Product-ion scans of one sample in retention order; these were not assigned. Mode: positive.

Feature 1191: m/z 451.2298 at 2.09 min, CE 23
Peak m/z|Height (%)
451.230|3
451.100|100

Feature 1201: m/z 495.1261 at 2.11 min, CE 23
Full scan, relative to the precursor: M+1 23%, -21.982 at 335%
Peak m/z|Height (%)
495.126|100

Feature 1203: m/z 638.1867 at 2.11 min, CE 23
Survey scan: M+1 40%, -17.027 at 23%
Peak m/z|Height (%)
623.165|100
336.208|5
330.044|6
299.087|6
88.980|5
80.948|5

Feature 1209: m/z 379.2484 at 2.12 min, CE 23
Peak m/z|Height (%)
379.248|100
364.985|13
347.974|15
346.974|85
332.959|5
323.186|48
318.942|8
304.926|9
280.853|4
237.042|4
219.175|13
202.906|3

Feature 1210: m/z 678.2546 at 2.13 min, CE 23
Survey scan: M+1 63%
Peak m/z|Height (%)
591.926|55
510.400|40
491.917|39
465.315|43
219.147|39
211.056|38
202.065|83
102.128|100
87.890|37
80.948|60

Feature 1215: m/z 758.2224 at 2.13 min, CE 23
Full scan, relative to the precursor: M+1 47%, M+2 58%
Peak m/z|Height (%)
758.224|5
504.105|7
503.106|56
429.088|56
415.036|38
369.121|5
359.029|43
355.070|39
341.018|11
299.062|100
295.104|8
281.051|41
239.095|25
225.043|9
221.084|18
202.089|8
167.056|9
149.045|15

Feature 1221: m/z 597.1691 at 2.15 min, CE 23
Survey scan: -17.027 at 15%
Peak m/z|Height (%)
580.142|100
579.140|7
152.893|2

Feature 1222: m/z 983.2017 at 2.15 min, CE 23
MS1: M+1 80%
Peak m/z|Height (%)
715.999|11
715.649|10
600.117|38
599.116|100

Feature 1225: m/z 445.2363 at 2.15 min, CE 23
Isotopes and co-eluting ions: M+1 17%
Peak m/z|Height (%)
445.237|100

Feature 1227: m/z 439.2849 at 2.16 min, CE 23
Peak m/z|Height (%)
439.285|13
425.951|6
424.950|21
311.130|35
310.133|100
219.175|2
149.060|4

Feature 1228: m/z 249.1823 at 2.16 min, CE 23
Peak m/z|Height (%)
249.183|100
102.941|1

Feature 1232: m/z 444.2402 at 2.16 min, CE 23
Peak m/z|Height (%)
444.240|100
233.852|1
194.093|1
150.934|1
94.035|1

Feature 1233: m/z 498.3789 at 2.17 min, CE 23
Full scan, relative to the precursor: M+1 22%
Peak m/z|Height (%)
444.991|43
424.950|81
410.936|100
257.995|43
152.957|43
118.024|44
72.044|40
56.046|39

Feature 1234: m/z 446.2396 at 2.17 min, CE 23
Peak m/z|Height (%)
446.240|100
271.869|2
242.004|3
181.836|2

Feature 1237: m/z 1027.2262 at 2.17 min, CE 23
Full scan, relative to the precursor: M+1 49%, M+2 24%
Peak m/z|Height (%)
692.415|5
643.140|9
601.117|5
600.119|18
599.115|100
465.531|5
451.099|29
407.074|9
242.249|5
236.137|5
219.157|5
161.812|5

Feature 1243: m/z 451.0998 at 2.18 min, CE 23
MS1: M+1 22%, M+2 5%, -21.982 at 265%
Peak m/z|Height (%)
451.229|2
451.100|100

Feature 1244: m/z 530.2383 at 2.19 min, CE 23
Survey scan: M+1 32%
Peak m/z|Height (%)
517.705|30
503.000|27
498.933|100
494.168|52
285.932|33
273.098|29
202.066|54
193.204|29
155.806|31
151.093|29
87.005|27
83.969|27
80.948|34
57.984|31

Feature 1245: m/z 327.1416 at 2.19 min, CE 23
Peak m/z|Height (%)
327.142|100
271.079|1

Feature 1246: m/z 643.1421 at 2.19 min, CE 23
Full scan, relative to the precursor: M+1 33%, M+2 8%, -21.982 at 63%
Peak m/z|Height (%)
491.739|34
419.240|100
353.977|39
303.157|33
260.754|34
92.046|33

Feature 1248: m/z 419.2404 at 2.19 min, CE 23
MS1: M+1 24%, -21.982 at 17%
Peak m/z|Height (%)
419.240|100

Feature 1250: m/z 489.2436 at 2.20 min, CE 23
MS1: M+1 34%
Peak m/z|Height (%)
489.245|100
148.065|1
117.860|1
104.919|1
83.067|1

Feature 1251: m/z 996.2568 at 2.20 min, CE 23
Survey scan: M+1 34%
Peak m/z|Height (%)
961.218|85
813.203|36
769.173|70
731.816|8
621.160|49
601.125|10
600.121|35
599.116|98
577.134|79
557.547|8
429.117|58
420.243|10
419.240|11
385.117|10
385.091|98
237.075|51
193.049|100
149.024|17

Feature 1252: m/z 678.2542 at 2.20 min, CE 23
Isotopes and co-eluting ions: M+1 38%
Peak m/z|Height (%)
223.774|81
183.028|76
140.521|73
135.748|94
128.746|100
84.363|77

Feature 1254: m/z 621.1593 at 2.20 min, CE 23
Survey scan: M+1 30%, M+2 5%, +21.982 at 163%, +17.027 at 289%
Peak m/z|Height (%)
621.159|100
577.133|13
237.076|2
193.049|8
149.023|2

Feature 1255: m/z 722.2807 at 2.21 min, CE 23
Peak m/z|Height (%)
697.987|23
675.324|30
600.119|100
544.812|25
452.838|22
298.042|23
287.195|25
102.128|39

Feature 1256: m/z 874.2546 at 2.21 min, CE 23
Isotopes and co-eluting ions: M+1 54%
Peak m/z|Height (%)
858.233|4
857.228|100
813.202|3
600.120|3
599.116|4
237.076|3
193.049|7

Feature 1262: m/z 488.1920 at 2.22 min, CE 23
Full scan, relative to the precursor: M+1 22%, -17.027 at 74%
Peak m/z|Height (%)
472.457|79
456.883|80
401.208|76
378.879|100
316.972|78
316.194|78
281.116|81
261.982|77
251.806|83
172.961|72
118.160|82
115.070|72

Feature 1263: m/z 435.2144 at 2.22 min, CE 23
Peak m/z|Height (%)
435.208|100
415.975|8
412.425|8
366.727|7
318.942|15
219.902|7
192.205|9
165.075|8
154.064|7
151.909|8
101.000|8
99.924|8
91.106|8
72.974|7
66.999|8

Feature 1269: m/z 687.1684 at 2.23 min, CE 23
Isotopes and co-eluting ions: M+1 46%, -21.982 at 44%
Peak m/z|Height (%)
687.168|100
432.936|1
432.086|3
431.087|4
430.088|3
429.088|1
362.025|1
357.069|1
356.069|1
279.007|1
239.095|1
115.057|1

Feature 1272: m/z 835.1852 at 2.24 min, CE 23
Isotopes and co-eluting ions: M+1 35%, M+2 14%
Peak m/z|Height (%)
835.184|24
600.125|12
599.114|100
391.385|9
357.068|12
356.070|13
355.072|18
239.947|10
221.226|10
192.879|9
174.163|9
148.919|10
147.926|8
134.131|10

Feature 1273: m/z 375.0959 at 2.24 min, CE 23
Peak m/z|Height (%)
332.958|10
309.013|8
291.002|100
276.986|24
194.103|4
185.210|4
171.993|4
59.021|4

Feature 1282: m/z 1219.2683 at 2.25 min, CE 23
Peak m/z|Height (%)
922.056|3
849.887|3
643.142|100
601.122|6
600.119|20
599.115|90
585.771|3
419.239|3
307.325|3
305.691|2
224.183|3

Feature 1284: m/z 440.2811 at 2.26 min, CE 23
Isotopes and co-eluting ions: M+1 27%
Peak m/z|Height (%)
440.281|12
311.130|100
310.133|2
149.060|3

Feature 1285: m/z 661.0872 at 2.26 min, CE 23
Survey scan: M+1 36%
Peak m/z|Height (%)
661.086|100
633.090|2
193.050|1
82.945|1

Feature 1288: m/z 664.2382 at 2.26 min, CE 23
Peak m/z|Height (%)
621.159|41
607.932|25
577.134|100
491.419|22
474.480|28
237.076|30
193.049|67
155.074|21
153.003|23

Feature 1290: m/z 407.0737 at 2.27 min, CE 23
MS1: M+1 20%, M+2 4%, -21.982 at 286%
Peak m/z|Height (%)
407.074|100

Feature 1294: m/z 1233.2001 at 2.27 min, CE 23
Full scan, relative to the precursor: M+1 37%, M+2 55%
Peak m/z|Height (%)
1198.288|7
1197.279|3
1006.255|6
857.623|3
813.203|6
657.074|6
622.162|4
621.161|4
601.124|5
600.120|22
599.116|100
577.134|5
430.121|3
429.119|8
385.091|3
237.076|8
202.089|5
193.050|5

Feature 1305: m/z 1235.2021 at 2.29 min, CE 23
Peak m/z|Height (%)
659.073|7
601.122|12
600.118|36
599.116|100
284.883|3
148.863|4

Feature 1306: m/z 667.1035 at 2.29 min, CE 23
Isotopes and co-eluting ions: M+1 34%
Peak m/z|Height (%)
623.167|7
599.116|100
579.139|13
578.134|8
471.454|5
319.165|6
257.971|6
204.856|5
108.124|7
90.977|17

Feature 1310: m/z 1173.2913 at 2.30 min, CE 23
Peak m/z|Height (%)
1139.563|5
616.113|5
601.122|9
600.120|26
599.116|100
579.146|5
405.139|6
404.320|5
379.702|5

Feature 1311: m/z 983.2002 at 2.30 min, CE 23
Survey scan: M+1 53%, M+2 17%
Peak m/z|Height (%)
837.734|16
602.123|26
601.122|33
600.120|57
599.115|100
442.154|17
340.409|19
285.758|19
268.275|17
184.863|17
163.043|18
103.940|17

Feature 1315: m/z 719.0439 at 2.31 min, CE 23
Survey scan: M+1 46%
Peak m/z|Height (%)
661.087|3
600.121|3
599.115|100
142.939|3

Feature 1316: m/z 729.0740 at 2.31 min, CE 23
Peak m/z|Height (%)
600.120|5
599.115|100
202.089|3

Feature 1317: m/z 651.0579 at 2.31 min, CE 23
Peak m/z|Height (%)
651.057|100
607.030|1
474.310|1
346.798|1
290.211|1
120.969|1
85.056|1

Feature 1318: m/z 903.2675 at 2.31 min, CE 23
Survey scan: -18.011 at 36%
Peak m/z|Height (%)
772.623|30
600.119|41
599.116|100
344.826|30
327.141|65
326.823|49
309.687|23
268.864|28
116.136|22
109.010|28
95.088|24

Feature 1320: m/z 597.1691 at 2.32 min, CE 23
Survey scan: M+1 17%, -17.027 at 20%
Peak m/z|Height (%)
580.142|100
579.140|8

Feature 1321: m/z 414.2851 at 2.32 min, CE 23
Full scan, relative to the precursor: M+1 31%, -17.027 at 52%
Peak m/z|Height (%)
404.786|34
341.195|82
323.188|32
285.133|100
203.140|26
159.017|24
119.085|27
76.033|29

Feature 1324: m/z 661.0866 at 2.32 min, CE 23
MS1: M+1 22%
Peak m/z|Height (%)
661.088|100
634.094|36
608.076|18
203.086|74
202.066|23
193.050|19
134.911|13
125.054|13

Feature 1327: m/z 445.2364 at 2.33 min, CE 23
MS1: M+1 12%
Peak m/z|Height (%)
445.237|100

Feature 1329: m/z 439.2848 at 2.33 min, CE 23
Peak m/z|Height (%)
439.285|14
424.951|11
311.130|30
310.133|100
149.060|3

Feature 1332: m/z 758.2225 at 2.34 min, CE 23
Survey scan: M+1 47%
Peak m/z|Height (%)
758.229|5
503.108|69
429.089|69
415.037|36
369.123|8
359.028|33
355.070|43
341.019|9
299.082|8
299.062|100
299.040|6
295.103|8
281.051|27
239.095|18
225.043|10
221.085|20
167.056|14
149.045|11

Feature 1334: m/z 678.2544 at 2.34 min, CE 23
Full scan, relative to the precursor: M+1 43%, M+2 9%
Peak m/z|Height (%)
599.117|57
401.691|50
316.813|44
202.066|100
199.815|48
185.868|50
161.969|46
106.914|44
105.096|55
96.886|40

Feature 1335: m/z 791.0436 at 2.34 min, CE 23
Peak m/z|Height (%)
791.045|64
727.093|5
661.084|29
649.173|5
610.870|5
599.112|10
493.189|4
403.089|6
340.705|5
301.111|4
293.178|4
250.939|6
246.943|5
232.928|100
214.918|83
146.857|5
144.879|5
134.861|5

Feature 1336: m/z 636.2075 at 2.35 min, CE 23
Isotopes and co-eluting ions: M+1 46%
Peak m/z|Height (%)
534.817|64
454.107|55
184.073|100
133.964|65
111.047|56

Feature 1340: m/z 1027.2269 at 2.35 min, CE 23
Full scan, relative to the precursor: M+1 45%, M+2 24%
Peak m/z|Height (%)
878.872|10
876.878|5
822.291|5
820.917|11
818.912|10
812.084|4
643.144|7
601.122|5
600.119|26
599.116|100
495.116|4
451.099|72
323.394|5
125.051|4

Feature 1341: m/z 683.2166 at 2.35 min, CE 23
Peak m/z|Height (%)
667.193|8
599.115|34
489.058|6
430.089|3
429.089|100
418.995|3
415.038|3
400.986|3
359.029|34
355.070|44
341.018|10
299.062|7
295.103|4
239.095|11
225.043|6
221.085|6
149.045|3
107.967|31

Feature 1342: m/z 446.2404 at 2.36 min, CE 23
Peak m/z|Height (%)
446.240|100
429.118|8
410.215|2
302.354|2

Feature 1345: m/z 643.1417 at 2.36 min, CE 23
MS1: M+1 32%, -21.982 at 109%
Peak m/z|Height (%)
643.141|100

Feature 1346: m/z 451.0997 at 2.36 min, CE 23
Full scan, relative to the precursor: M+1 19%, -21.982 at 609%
Peak m/z|Height (%)
451.100|100
418.233|1

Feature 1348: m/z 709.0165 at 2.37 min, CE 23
Peak m/z|Height (%)
709.015|32
651.056|12
599.116|100

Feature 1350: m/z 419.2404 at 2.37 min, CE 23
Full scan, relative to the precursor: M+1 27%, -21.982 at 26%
Peak m/z|Height (%)
419.240|100

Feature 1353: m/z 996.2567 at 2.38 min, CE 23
Peak m/z|Height (%)
962.220|9
961.219|55
813.204|28
769.179|53
708.008|10
621.158|34
600.120|19
599.114|46
577.133|53
429.118|31
420.244|9
419.240|14
418.660|9
393.312|7
385.091|62
350.894|10
237.075|46
193.050|100

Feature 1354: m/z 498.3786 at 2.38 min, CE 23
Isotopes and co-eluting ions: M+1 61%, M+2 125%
Peak m/z|Height (%)
424.950|72
391.843|77
351.142|81
337.126|100
311.765|75
256.833|73
249.978|72
241.740|74
224.784|80
221.080|71
122.096|78
78.090|75
57.086|78

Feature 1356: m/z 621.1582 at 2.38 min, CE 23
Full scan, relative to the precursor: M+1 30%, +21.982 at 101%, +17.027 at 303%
Peak m/z|Height (%)
621.159|100
577.134|14
237.076|2
193.050|9
149.023|2

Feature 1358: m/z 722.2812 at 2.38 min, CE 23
Peak m/z|Height (%)
702.332|10
620.692|9
602.126|19
601.122|19
600.119|100
599.118|27
207.065|10
145.120|10
102.128|25
76.881|8

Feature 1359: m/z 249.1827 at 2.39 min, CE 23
Peak m/z|Height (%)
249.183|100
136.018|2
58.976|2

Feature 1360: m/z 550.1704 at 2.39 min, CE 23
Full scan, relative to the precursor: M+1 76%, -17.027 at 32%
Peak m/z|Height (%)
536.193|10
533.143|100
311.283|11
250.011|10
206.754|10
198.952|10
71.032|9
62.071|11

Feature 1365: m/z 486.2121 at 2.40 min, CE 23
Peak m/z|Height (%)
345.996|89
338.864|86
156.855|81
96.127|100
87.905|89

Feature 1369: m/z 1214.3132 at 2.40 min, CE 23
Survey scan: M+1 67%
Peak m/z|Height (%)
621.161|19
601.124|16
600.118|33
599.115|100
577.132|13
304.856|7
137.816|7
131.124|6

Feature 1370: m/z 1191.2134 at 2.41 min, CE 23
Peak m/z|Height (%)
1174.963|11
956.476|7
626.787|7
601.120|10
600.119|43
599.116|100
504.656|6
129.896|6

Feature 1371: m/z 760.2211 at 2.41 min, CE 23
Peak m/z|Height (%)
760.215|31
621.161|28
577.134|54
505.108|55
431.087|55
430.088|26
429.088|36
417.034|31
385.092|38
359.029|22
357.069|34
355.070|33
301.060|46
300.063|46
299.061|100
281.051|33
193.049|78
149.060|29

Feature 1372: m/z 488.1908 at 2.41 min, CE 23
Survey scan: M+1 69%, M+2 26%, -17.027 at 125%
Peak m/z|Height (%)
203.085|100
179.617|19
98.740|21
92.525|18
65.918|21
60.683|17
59.301|19
55.100|16

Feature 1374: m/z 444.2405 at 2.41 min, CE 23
Peak m/z|Height (%)
444.240|100
212.185|1
188.029|1
163.961|1
126.099|1
104.919|1
80.037|1

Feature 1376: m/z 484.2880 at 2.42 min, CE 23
Peak m/z|Height (%)
437.157|7
411.197|7
385.086|6
362.296|6
355.137|79
351.249|7
337.126|100
336.253|5
336.129|7
296.314|5
287.784|5
252.181|6
158.812|6
155.192|5
149.060|8
83.974|5
77.063|5

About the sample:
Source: Homo sapiens
Mass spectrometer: Thermo Orbitrap Exploris 240
Time: 24 hours post infection
Treatment: HCMV infection (TB40/E-GFP)
Material: cultured fibroblast cells
Strain: HFF-hTERT fibroblasts
Run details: chromatography: Reversed phase; Phenomenex Kinetex C18 (100 x 2.1mm,2.6um)
Data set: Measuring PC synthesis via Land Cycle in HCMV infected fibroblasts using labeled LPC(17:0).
